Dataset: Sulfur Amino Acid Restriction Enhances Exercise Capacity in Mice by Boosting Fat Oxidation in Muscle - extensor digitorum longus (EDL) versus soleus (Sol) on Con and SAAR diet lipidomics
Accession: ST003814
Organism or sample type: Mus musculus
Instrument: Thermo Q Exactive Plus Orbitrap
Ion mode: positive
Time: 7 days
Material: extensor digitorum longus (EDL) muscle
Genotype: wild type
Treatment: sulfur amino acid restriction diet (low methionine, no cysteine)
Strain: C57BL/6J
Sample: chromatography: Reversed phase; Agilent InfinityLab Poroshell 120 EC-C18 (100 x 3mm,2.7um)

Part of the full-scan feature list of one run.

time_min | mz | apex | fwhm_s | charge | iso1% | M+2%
11.18 | 597.937 | 7.0e5 | 17 | 1 | 20 | -
11.18 | 343.299 | 7.0e5 | 87 | - | - | -
11.18 | 505.462 | 5.5e5 | 16 | 1 | 37 | -
11.18 | 468.383 | 4.2e5 | 8 | 1 | 39 | -
11.18 | 341.284 | 3.4e5 | 69 | - | - | -
11.18 | 476.446 | 3.1e5 | 56 | - | - | -
11.20 | 817.579 | 2.8e5 | 29 | - | - | -
11.22 | 437.446 | 4.2e5 | 6 | - | - | -
11.22 | 592.567 | 2.7e5 | 41 | - | - | -
11.25 | 644.444 | 5.9e5 | 32 | 1 | 37 | -
11.25 | 670.460 | 5.8e5 | 28 | 1 | 45 | -
11.25 | 402.337 | 4.1e5 | 10 | - | - | -
11.25 | 534.525 | 3.9e5 | 10 | 1 | 35 | -
11.25 | 522.525 | 3.0e5 | 25 | - | - | -
11.27 | 508.509 | 3.7e5 | 13 | 1 | 40 | -
11.27 | 796.549 | 2.9e5 | 17 | 1 | 52 | -
11.30 | 552.484 | 9.8e5 | 10 | 1 | 33 | -
11.30 | 658.460 | 5.6e5 | 34 | 1 | 39 | -
11.30 | 778.502 | 2.7e5 | 23 | 1 | 55 | -
11.32 | 489.428 | 7.1e5 | 11 | 1 | 29 | -
11.32 | 409.404 | 6.1e5 | 16 | 1 | 25 | -
11.32 | 426.431 | 2.8e5 | 16 | - | - | -
11.34 | 459.418 | 1.0e6 | 10 | 1 | 25 | -
11.34 | 382.308 | 7.9e5 | 10 | - | - | -
11.34 | 461.446 | 7.5e5 | 10 | 1 | 33 | -
11.34 | 467.446 | 6.1e5 | 11 | 1 | 32 | -
11.34 | 405.384 | 4.7e5 | 10 | 1 | 34 | -
11.34 | 566.551 | 4.3e5 | 14 | 1 | 42 | -
11.34 | 719.645 | 3.5e5 | 8 | 1 | 71 | -
11.34 | 484.473 | 3.2e5 | 10 | - | - | -
11.37 | 536.541 | 1.6e6 | 10 | 1 | 38 | -
11.37 | 510.525 | 1.4e6 | 10 | 1 | 38 | -
11.37 | 524.540 | 8.4e5 | 10 | 1 | 42 | -
11.37 | 482.493 | 7.7e5 | 10 | 1 | 33 | -
11.37 | 836.543 | 4.1e5 | 13 | 1 | 42 | -
11.37 | 884.544 | 2.8e5 | 11 | 1 | 56 | -
11.39 | 298.310 | 1.5e6 | 10 | 1 | 19 | -
11.39 | 524.504 | 1.5e6 | 15 | 1 | 37 | -
11.39 | 594.582 | 1.1e6 | 15 | 1 | 46 | -
11.39 | 580.567 | 1.0e6 | 14 | 1 | 39 | -
11.39 | 606.582 | 4.8e5 | 15 | 1 | 41 | -
11.39 | 608.598 | 4.6e5 | 17 | 1 | 42 | -
11.39 | 822.529 | 4.0e5 | 21 | - | - | -
11.39 | 537.488 | 2.8e5 | 15 | - | - | -
11.39 | 636.593 | 2.4e5 | 17 | 1 | 41 | -
11.41 | 507.477 | 1.4e6 | 15 | 1 | 37 | -
11.44 | 453.467 | 3.2e5 | 10 | - | - | -
11.44 | 372.326 | 3.2e5 | 10 | - | - | -
11.44 | 381.196 | 2.6e5 | 7 | - | - | -
11.44 | 368.295 | 2.3e5 | 13 | - | - | -
11.46 | 492.405 | 1.7e6 | 13 | 1 | 29 | -
11.46 | 450.358 | 1.1e6 | 11 | 1 | 26 | -
11.46 | 444.368 | 4.7e5 | 15 | - | - | -
11.46 | 980.610 | 4.5e5 | 11 | 1 | 50 | -
11.46 | 326.342 | 4.1e5 | 10 | - | - | -
11.46 | 640.614 | 4.0e5 | 10 | 1 | 47 | -
11.46 | 480.368 | 2.9e5 | 13 | - | - | -
11.46 | 458.399 | 2.4e5 | 13 | - | - | -
11.48 | 798.588 | 2.2e6 | 8 | 1 | 49 | 13
11.48 | 408.326 | 1.5e6 | 11 | 1 | 35 | -
11.48 | 508.457 | 7.9e5 | 11 | 1 | 28 | 19
11.48 | 429.240 | 5.6e5 | 11 | 1 | 26 | -
11.48 | 495.431 | 5.0e5 | 11 | 1 | 51 | -
11.48 | 481.416 | 4.5e5 | 11 | 1 | 49 | -
11.48 | 261.148 | 3.4e5 | 10 | - | - | -
11.48 | 336.312 | 2.9e5 | 8 | - | - | -
11.48 | 994.590 | 2.5e5 | 8 | 1 | 72 | -
11.48 | 449.338 | 2.4e5 | 10 | - | - | -
11.51 | 357.300 | 3.1e5 | 10 | - | - | -
11.51 | 400.342 | 2.8e5 | 11 | - | - | -
11.53 | 950.636 | 5.3e5 | 16 | 1 | 54 | 21
11.53 | 783.575 | 4.7e5 | 8 | 1 | 58 | -
11.55 | 470.421 | 1.3e6 | 10 | 1 | 25 | -
11.55 | 393.297 | 8.6e5 | 11 | 1 | 22 | -
11.55 | 416.373 | 4.6e5 | 10 | - | - | -
11.55 | 259.190 | 3.9e5 | 11 | - | - | -
11.58 | 444.405 | 4.6e5 | 10 | - | - | -
11.58 | 748.549 | 3.5e5 | 13 | 1 | 48 | -
11.58 | 458.420 | 2.9e5 | 11 | - | - | -
11.60 | 780.518 | 5.0e5 | 17 | 1 | 45 | -
11.60 | 378.230 | 3.6e5 | 10 | - | - | -
11.62 | 374.327 | 3.9e5 | 10 | - | - | -
11.62 | 581.147 | 2.9e5 | 10 | - | - | -
11.65 | 312.326 | 2.1e6 | 17 | 1 | 23 | -
11.65 | 582.546 | 5.2e5 | 27 | 1 | 38 | -
11.67 | 802.737 | 9.0e5 | 25 | - | - | -
11.67 | 320.176 | 6.0e5 | 10 | - | - | -
11.67 | 808.549 | 4.6e5 | 11 | 1 | 53 | -
11.67 | 360.168 | 3.9e5 | 9 | - | - | -
11.67 | 437.291 | 2.7e5 | 10 | - | - | -
11.67 | 447.404 | 2.6e5 | 11 | - | - | -
11.70 | 814.560 | 7.9e5 | 11 | 1 | 50 | -
11.70 | 464.431 | 5.3e5 | 11 | - | - | -
11.70 | 658.293 | 3.1e5 | 9 | 1 | 28 | -
11.72 | 818.591 | 6.7e5 | 25 | 1 | 43 | -
11.72 | 519.514 | 5.1e5 | 11 | 1 | 34 | -
11.72 | 616.614 | 5.0e5 | 11 | 1 | 42 | -
11.74 | 575.306 | 8.1e5 | 10 | 1 | 36 | 27
11.74 | 662.411 | 4.2e5 | 10 | 1 | 33 | -
11.74 | 648.395 | 3.4e5 | 10 | 1 | 36 | -
11.74 | 368.186 | 2.4e5 | 9 | - | - | -
11.77 | 386.342 | 3.2e5 | 17 | 1 | 33 | -
11.79 | 381.315 | 4.7e5 | 10 | - | - | -
11.79 | 352.357 | 2.5e5 | 13 | - | - | -
11.81 | 542.478 | 5.6e5 | 14 | 1 | 33 | -
11.81 | 385.346 | 2.9e5 | 11 | - | - | -
11.81 | 832.513 | 2.3e5 | 13 | 1 | 58 | -
11.84 | 838.560 | 1.7e6 | 13 | 1 | 48 | -
11.84 | 874.568 | 8.2e5 | 11 | 1 | 46 | 16
11.84 | 552.536 | 5.8e5 | 35 | 1 | 44 | -
11.84 | 338.141 | 2.8e5 | 10 | - | - | -
11.86 | 477.384 | 7.3e5 | 11 | - | - | -
11.86 | 463.368 | 6.1e5 | 11 | - | - | -
11.86 | 379.321 | 5.4e5 | 10 | 1 | 32 | -
11.86 | 494.566 | 5.1e5 | 10 | 1 | 33 | -
11.86 | 303.305 | 4.9e5 | 14 | - | - | -
11.86 | 282.279 | 3.7e5 | 24 | - | - | -
11.86 | 453.430 | 3.7e5 | 13 | 1 | 36 | -
11.86 | 273.258 | 2.6e5 | 21 | - | - | -
11.86 | 875.214 | 2.5e5 | 8 | 1 | 46 | -
11.88 | 437.447 | 1.2e6 | 11 | 1 | 31 | -
11.88 | 374.342 | 9.9e5 | 11 | 1 | 30 | -
11.88 | 383.399 | 8.4e5 | 11 | 1 | 26 | -
11.88 | 489.384 | 4.7e5 | 11 | - | - | -
11.88 | 672.403 | 3.9e5 | 11 | 1 | 35 | -
11.91 | 560.423 | 2.9e5 | 7 | - | - | -
11.93 | 556.367 | 3.0e5 | 10 | - | - | -
11.93 | 420.405 | 2.5e5 | 8 | - | - | -
11.95 | 614.599 | 1.0e6 | 11 | 1 | 46 | -
11.95 | 473.318 | 4.0e5 | 11 | 1 | 38 | -
11.95 | 628.614 | 2.7e5 | 10 | 1 | 52 | -
11.95 | 996.642 | 2.6e5 | 8 | - | - | -
11.95 | 562.402 | 2.4e5 | 6 | - | - | -
11.98 | 479.244 | 1.6e6 | 14 | 1 | 18 | -
11.98 | 489.313 | 6.6e5 | 10 | 1 | 41 | -
11.98 | 252.022 | 6.0e5 | 11 | - | - | -
11.98 | 750.601 | 5.5e5 | 15 | 1 | 48 | -
11.98 | 254.019 | 4.6e5 | 10 | - | - | -
11.98 | 469.119 | 4.6e5 | 10 | - | - | -
11.98 | 658.293 | 4.2e5 | 10 | - | - | -
11.98 | 423.347 | 3.8e5 | 10 | - | - | -
11.98 | 630.386 | 3.6e5 | 10 | - | - | -
11.98 | 676.304 | 2.5e5 | 7 | - | - | -
11.98 | 471.116 | 2.4e5 | 8 | - | - | -
12.00 | 444.368 | 1.1e6 | 10 | - | - | -
12.00 | 376.298 | 1.1e6 | 10 | - | - | -
12.00 | 531.281 | 9.2e5 | 11 | 1 | 33 | -
12.00 | 394.222 | 7.7e5 | 406 | 1 | 23 | -
12.00 | 513.271 | 7.6e5 | 12 | - | - | -
12.00 | 367.357 | 7.2e5 | 51 | - | - | -
12.00 | 381.373 | 7.2e5 | 36 | 1 | 32 | -
12.00 | 484.378 | 5.2e5 | 12 | - | - | -
12.00 | 698.286 | 5.2e5 | 7 | - | - | -
12.00 | 404.316 | 5.1e5 | 7 | - | - | -
12.00 | 477.319 | 4.4e5 | 7 | - | - | -
12.00 | 405.373 | 4.2e5 | 76 | - | - | -
12.00 | 677.358 | 3.8e5 | 10 | - | - | -
12.00 | 548.308 | 3.6e5 | 12 | - | - | -
12.00 | 412.261 | 3.3e5 | 4 | - | - | -
12.00 | 564.535 | 2.9e5 | 17 | - | - | -
12.00 | 440.314 | 2.8e5 | 7 | - | - | -
12.00 | 419.243 | 2.7e5 | 15 | - | - | -
12.00 | 425.360 | 2.5e5 | 8 | - | - | -
12.00 | 347.331 | 2.4e5 | 79 | - | - | -
12.02 | 866.591 | 1.8e6 | 11 | 1 | 53 | 13
12.02 | 393.297 | 1.6e6 | 12 | 1 | 22 | 26
12.02 | 449.324 | 1.4e6 | 8 | 1 | 24 | -
12.02 | 950.636 | 1.2e6 | 10 | 1 | 69 | 22
12.02 | 955.592 | 9.3e5 | 7 | 1 | 65 | -
12.02 | 517.460 | 8.7e5 | 10 | - | - | -
12.02 | 882.529 | 8.6e5 | 15 | 1 | 62 | -
12.02 | 466.259 | 6.9e5 | 17 | 1 | 40 | -
12.02 | 439.356 | 6.5e5 | 21 | 1 | 39 | -
12.02 | 417.373 | 6.0e5 | 74 | 1 | 38 | -
12.02 | 445.329 | 5.8e5 | 8 | - | - | -
12.02 | 471.214 | 5.2e5 | 12 | 1 | 31 | -
12.02 | 467.350 | 5.1e5 | 10 | - | - | -
12.02 | 848.580 | 5.1e5 | 12 | 1 | 56 | -
12.02 | 573.486 | 4.8e5 | 10 | - | - | -
12.02 | 427.357 | 4.8e5 | 41 | - | - | -
12.02 | 361.346 | 4.4e5 | 42 | - | - | -
12.02 | 506.361 | 4.1e5 | 8 | - | - | -
12.02 | 477.334 | 4.0e5 | 12 | - | - | -
12.02 | 336.288 | 4.0e5 | 7 | - | - | -
12.02 | 721.586 | 4.0e5 | 11 | 1 | 58 | -
12.02 | 332.157 | 3.8e5 | 11 | - | - | -
12.02 | 820.548 | 3.7e5 | 10 | 1 | 43 | -
12.02 | 774.565 | 3.6e5 | 11 | 1 | 57 | -
12.02 | 491.101 | 3.6e5 | 7 | - | - | -
12.02 | 389.340 | 3.6e5 | 12 | - | - | -
12.02 | 467.386 | 3.6e5 | 8 | - | - | -
12.02 | 304.261 | 3.5e5 | 10 | - | - | -
12.02 | 403.357 | 3.4e5 | 38 | - | - | -
12.02 | 388.321 | 3.3e5 | 7 | - | - | -
12.02 | 415.357 | 3.3e5 | 36 | - | - | -
12.02 | 564.367 | 3.0e5 | 7 | - | - | -
12.02 | 405.334 | 2.8e5 | 10 | - | - | -
12.02 | 557.490 | 2.8e5 | 10 | - | - | -
12.02 | 852.516 | 2.8e5 | 6 | - | - | -
12.02 | 603.497 | 2.6e5 | 10 | - | - | -
12.02 | 503.444 | 2.5e5 | 11 | - | - | -
12.02 | 411.347 | 2.5e5 | 10 | - | - | -
12.02 | 465.334 | 2.5e5 | 10 | - | - | -
12.02 | 822.188 | 2.4e5 | 12 | - | - | -
12.05 | 423.214 | 2.0e6 | 12 | 1 | 21 | -
12.05 | 421.329 | 1.8e6 | 8 | 1 | 24 | 21
12.05 | 463.355 | 1.6e6 | 11 | 1 | 28 | -
12.05 | 707.606 | 1.4e6 | 10 | 1 | 41 | -
12.05 | 888.573 | 1.4e6 | 7 | 1 | 45 | -
12.05 | 478.317 | 1.3e6 | 18 | 1 | 30 | -
12.05 | 483.272 | 1.2e6 | 12 | 1 | 20 | -
12.05 | 357.315 | 1.2e6 | 62 | 1 | 28 | -
12.05 | 465.370 | 1.1e6 | 10 | 1 | 32 | -
12.05 | 359.331 | 1.1e6 | 49 | - | - | -
12.05 | 822.565 | 1.0e6 | 12 | 1 | 48 | 25
12.05 | 842.591 | 9.8e5 | 8 | 1 | 44 | -
12.05 | 363.156 | 9.7e5 | 10 | - | - | -
12.05 | 363.287 | 9.6e5 | 8 | - | - | -
12.05 | 739.575 | 8.7e5 | 11 | 1 | 50 | -
12.05 | 407.313 | 8.3e5 | 12 | 1 | 29 | -
12.05 | 748.489 | 7.7e5 | 8 | 1 | 39 | -
12.05 | 377.302 | 7.6e5 | 10 | - | - | -
12.05 | 726.508 | 7.2e5 | 11 | 1 | 47 | -
12.05 | 355.299 | 7.2e5 | 95 | 1 | 26 | -
12.05 | 329.243 | 7.0e5 | 17 | - | - | -
12.05 | 568.531 | 7.0e5 | 15 | 1 | 35 | -
12.05 | 451.355 | 7.0e5 | 10 | 1 | 29 | -
12.05 | 345.315 | 6.8e5 | 83 | - | - | -
12.05 | 864.575 | 6.8e5 | 8 | 1 | 63 | -
12.05 | 482.494 | 6.2e5 | 11 | 1 | 32 | -
12.05 | 481.365 | 5.8e5 | 10 | - | - | -
12.05 | 487.449 | 5.4e5 | 7 | - | - | -
12.05 | 449.339 | 5.3e5 | 10 | - | - | -
12.05 | 751.632 | 5.1e5 | 10 | 1 | 62 | -
12.05 | 332.292 | 5.1e5 | 10 | - | - | -
12.05 | 844.547 | 5.0e5 | 10 | 1 | 48 | -
12.05 | 479.350 | 5.0e5 | 11 | - | - | -
12.05 | 433.293 | 5.0e5 | 10 | - | - | -
12.05 | 587.501 | 4.9e5 | 11 | - | - | -
12.05 | 467.205 | 4.8e5 | 10 | - | - | -
12.05 | 321.240 | 4.5e5 | 12 | - | - | -
12.05 | 904.511 | 4.2e5 | 10 | 1 | 70 | -
12.05 | 526.317 | 4.2e5 | 17 | - | - | -
12.05 | 605.512 | 4.2e5 | 10 | - | - | -
12.05 | 259.169 | 4.2e5 | 18 | - | - | -
12.05 | 358.308 | 4.1e5 | 10 | - | - | -
12.05 | 419.388 | 4.0e5 | 69 | - | - | -
12.05 | 796.547 | 4.0e5 | 8 | - | - | -
12.05 | 553.390 | 3.9e5 | 12 | - | - | -
12.05 | 739.596 | 3.8e5 | 12 | - | - | -
12.05 | 860.542 | 3.8e5 | 10 | - | - | -
12.05 | 453.370 | 3.8e5 | 10 | - | - | -
12.05 | 465.319 | 3.7e5 | 6 | - | - | -
12.05 | 437.339 | 3.7e5 | 10 | - | - | -
12.05 | 512.301 | 3.6e5 | 18 | - | - | -
12.05 | 451.339 | 3.4e5 | 10 | - | - | -
12.05 | 645.544 | 3.4e5 | 11 | - | - | -
12.05 | 798.564 | 3.4e5 | 8 | 1 | 62 | -
12.05 | 381.167 | 3.4e5 | 15 | - | - | -
12.05 | 487.376 | 3.3e5 | 7 | - | - | -
12.05 | 399.324 | 3.3e5 | 12 | - | - | -
12.05 | 433.329 | 3.2e5 | 10 | - | - | -
12.05 | 461.339 | 3.2e5 | 10 | - | - | -
12.05 | 447.323 | 3.2e5 | 10 | - | - | -
12.05 | 507.365 | 3.1e5 | 7 | - | - | -
12.05 | 803.544 | 3.1e5 | 14 | - | - | -
12.05 | 647.572 | 3.1e5 | 12 | - | - | -
12.05 | 477.356 | 3.0e5 | 10 | - | - | -
12.05 | 428.314 | 3.0e5 | 7 | - | - | -
12.05 | 489.428 | 3.0e5 | 11 | - | - | -
12.05 | 379.297 | 3.0e5 | 10 | - | - | -
12.05 | 589.518 | 2.9e5 | 12 | - | - | -
12.05 | 670.254 | 2.8e5 | 6 | - | - | -
12.05 | 416.373 | 2.8e5 | 10 | - | - | -
12.05 | 463.341 | 2.7e5 | 11 | - | - | -
12.05 | 517.256 | 2.7e5 | 12 | - | - | -
12.05 | 870.565 | 2.7e5 | 6 | - | - | -
12.05 | 407.350 | 2.7e5 | 11 | - | - | -
12.05 | 443.205 | 2.6e5 | 7 | - | - | -
12.05 | 497.360 | 2.6e5 | 7 | - | - | -
12.05 | 531.272 | 2.6e5 | 12 | - | - | -
12.05 | 615.532 | 2.4e5 | 10 | - | - | -
12.05 | 806.569 | 2.4e5 | 11 | - | - | -
12.05 | 485.360 | 2.4e5 | 8 | - | - | -
12.05 | 547.471 | 2.4e5 | 8 | - | - | -
12.05 | 495.345 | 2.3e5 | 7 | - | - | -
12.07 | 499.094 | 1.6e6 | 10 | 1 | 23 | 64
12.07 | 418.259 | 1.4e6 | 28 | 1 | 27 | -
12.07 | 824.544 | 1.3e6 | 17 | 1 | 50 | -
12.07 | 752.523 | 8.0e5 | 11 | - | - | -
12.07 | 675.544 | 7.7e5 | 11 | 1 | 49 | -
12.07 | 385.245 | 7.6e5 | 8 | - | - | -
12.07 | 774.505 | 6.8e5 | 8 | 1 | 37 | -
12.07 | 697.526 | 5.9e5 | 8 | 1 | 41 | -
12.07 | 433.365 | 5.7e5 | 11 | - | - | -
12.07 | 868.510 | 5.5e5 | 8 | 1 | 51 | -
12.07 | 521.076 | 5.2e5 | 7 | - | - | -
12.07 | 575.503 | 5.0e5 | 18 | 1 | 45 | -
12.07 | 266.173 | 4.9e5 | 12 | - | - | -
12.07 | 397.308 | 4.8e5 | 10 | - | - | -
12.07 | 678.300 | 4.4e5 | 6 | - | - | -
12.07 | 460.364 | 4.3e5 | 10 | - | - | -
12.07 | 696.270 | 4.3e5 | 6 | - | - | -
12.07 | 293.209 | 4.2e5 | 12 | - | - | -
12.07 | 399.347 | 4.0e5 | 11 | - | - | -
12.07 | 435.345 | 3.7e5 | 11 | - | - | -
12.07 | 800.581 | 3.6e5 | 11 | 1 | 69 | -
12.07 | 463.137 | 3.3e5 | 10 | - | - | -
12.07 | 523.073 | 3.1e5 | 6 | - | - | -
12.07 | 593.943 | 2.9e5 | 33 | - | - | -
12.07 | 469.365 | 2.8e5 | 8 | - | - | -
12.07 | 502.095 | 2.6e5 | 6 | - | - | -
12.07 | 377.282 | 2.6e5 | 8 | - | - | -
12.07 | 441.298 | 2.6e5 | 32 | - | - | -
12.07 | 419.350 | 2.5e5 | 11 | - | - | -
12.07 | 559.470 | 2.4e5 | 6 | - | - | -
12.07 | 559.507 | 2.4e5 | 6 | - | - | -
12.09 | 585.241 | 1.4e6 | 10 | 1 | 23 | -
12.09 | 465.467 | 8.5e5 | 11 | - | - | -
12.09 | 814.560 | 7.8e5 | 11 | 1 | 53 | -
12.09 | 846.527 | 7.6e5 | 10 | 1 | 54 | -
12.09 | 447.382 | 7.6e5 | 11 | - | - | -
12.09 | 590.196 | 6.2e5 | 8 | - | - | -
12.09 | 717.615 | 6.1e5 | 19 | 1 | 52 | -
12.09 | 836.542 | 4.8e5 | 10 | 1 | 59 | -
12.09 | 863.555 | 4.7e5 | 8 | - | - | -
12.09 | 541.387 | 3.7e5 | 8 | - | - | -
12.09 | 428.373 | 3.5e5 | 14 | - | - | -
12.09 | 557.382 | 3.3e5 | 7 | - | - | -
12.09 | 691.315 | 3.3e5 | 11 | - | - | -
12.09 | 441.225 | 3.2e5 | 53 | - | - | -
12.09 | 503.480 | 3.2e5 | 8 | - | - | -
12.09 | 339.326 | 3.1e5 | 18 | - | - | -
12.09 | 341.305 | 3.1e5 | 15 | - | - | -
12.09 | 418.223 | 3.1e5 | 24 | - | - | -
12.09 | 454.109 | 2.8e5 | 6 | - | - | -
12.09 | 447.420 | 2.7e5 | 25 | - | - | -
12.09 | 533.885 | 2.6e5 | 27 | - | - | -
12.09 | 391.228 | 2.4e5 | 6 | - | - | -
12.12 | 326.342 | 4.4e5 | 10 | - | - | -
12.12 | 570.546 | 4.3e5 | 11 | - | - | -
12.12 | 355.321 | 3.7e5 | 11 | - | - | -
12.12 | 489.357 | 3.2e5 | 21 | - | - | -
12.12 | 425.378 | 3.1e5 | 31 | - | - | -
12.12 | 529.459 | 2.6e5 | 8 | - | - | -
12.12 | 501.394 | 2.5e5 | 8 | - | - | -
12.14 | 365.302 | 8.7e5 | 14 | 1 | 22 | -
12.14 | 367.155 | 4.7e5 | 7 | - | - | -
12.14 | 639.439 | 2.5e5 | 8 | - | - | -
12.14 | 652.625 | 2.4e5 | 29 | - | - | -
12.16 | 700.490 | 8.5e5 | 14 | 1 | 41 | -
12.16 | 783.673 | 7.5e5 | 14 | 1 | 53 | -
12.16 | 449.435 | 6.6e5 | 17 | 1 | 34 | -
12.16 | 466.462 | 4.4e5 | 13 | 1 | 38 | -
12.16 | 463.488 | 2.9e5 | 13 | - | - | -
12.16 | 655.377 | 2.5e5 | 15 | - | - | -
12.19 | 623.387 | 4.4e5 | 8 | - | - | -
12.19 | 371.316 | 3.9e5 | 13 | - | - | -
12.19 | 494.494 | 3.5e5 | 13 | - | - | -
12.19 | 660.607 | 2.9e5 | 17 | - | - | -
12.21 | 808.513 | 5.5e5 | 15 | 1 | 46 | -
12.21 | 724.729 | 4.8e5 | 10 | 1 | 43 | -
12.21 | 608.466 | 4.0e5 | 13 | - | - | -
12.21 | 710.714 | 4.0e5 | 8 | 1 | 47 | -
12.21 | 676.304 | 4.0e5 | 10 | - | - | -
12.23 | 764.544 | 6.2e5 | 8 | 1 | 39 | -
12.23 | 754.740 | 6.2e5 | 50 | 1 | 51 | -
12.23 | 736.730 | 5.1e5 | 8 | 1 | 64 | -
12.23 | 459.302 | 3.4e5 | 10 | - | - | -
12.23 | 353.305 | 3.4e5 | 11 | - | - | -
12.23 | 496.415 | 3.1e5 | 10 | - | - | -
12.23 | 902.576 | 2.8e5 | 8 | 1 | 56 | -
12.25 | 806.534 | 4.8e5 | 29 | 1 | 56 | -
12.25 | 458.384 | 4.1e5 | 10 | - | - | -
12.25 | 547.509 | 4.1e5 | 15 | 1 | 31 | -
12.25 | 486.358 | 4.0e5 | 10 | 1 | 33 | -
12.28 | 488.395 | 6.8e5 | 10 | 1 | 27 | -
12.28 | 809.544 | 4.9e5 | 13 | 1 | 47 | -
12.28 | 354.373 | 4.5e5 | 8 | - | - | -
12.28 | 800.523 | 4.3e5 | 13 | 1 | 56 | -
12.28 | 479.393 | 3.2e5 | 43 | - | - | -
12.30 | 730.682 | 1.8e6 | 13 | 1 | 49 | -
12.30 | 702.649 | 1.3e6 | 11 | 1 | 38 | 14
12.30 | 715.646 | 1.2e6 | 10 | 1 | 39 | -
12.30 | 540.478 | 4.8e5 | 48 | 1 | 39 | -
12.30 | 802.703 | 4.4e5 | 8 | 1 | 47 | -
12.30 | 910.545 | 3.3e5 | 10 | 1 | 60 | -
12.30 | 739.646 | 2.7e5 | 11 | - | - | -
12.30 | 814.500 | 2.4e5 | 10 | - | - | -
12.32 | 441.373 | 2.2e6 | 57 | 1 | 30 | -
12.32 | 744.698 | 2.1e6 | 13 | 1 | 55 | 13
12.32 | 639.582 | 1.1e6 | 10 | 1 | 62 | 20
12.32 | 597.937 | 7.2e5 | 15 | 1 | 21 | -
12.32 | 674.620 | 7.1e5 | 10 | 1 | 42 | -
12.32 | 750.505 | 6.6e5 | 14 | 1 | 50 | -
12.32 | 431.388 | 5.1e5 | 66 | - | - | -
12.32 | 461.399 | 4.8e5 | 11 | 1 | 28 | -
12.32 | 505.353 | 4.3e5 | 8 | - | - | -
12.32 | 674.288 | 3.4e5 | 8 | - | - | -
12.32 | 691.315 | 3.0e5 | 7 | - | - | -
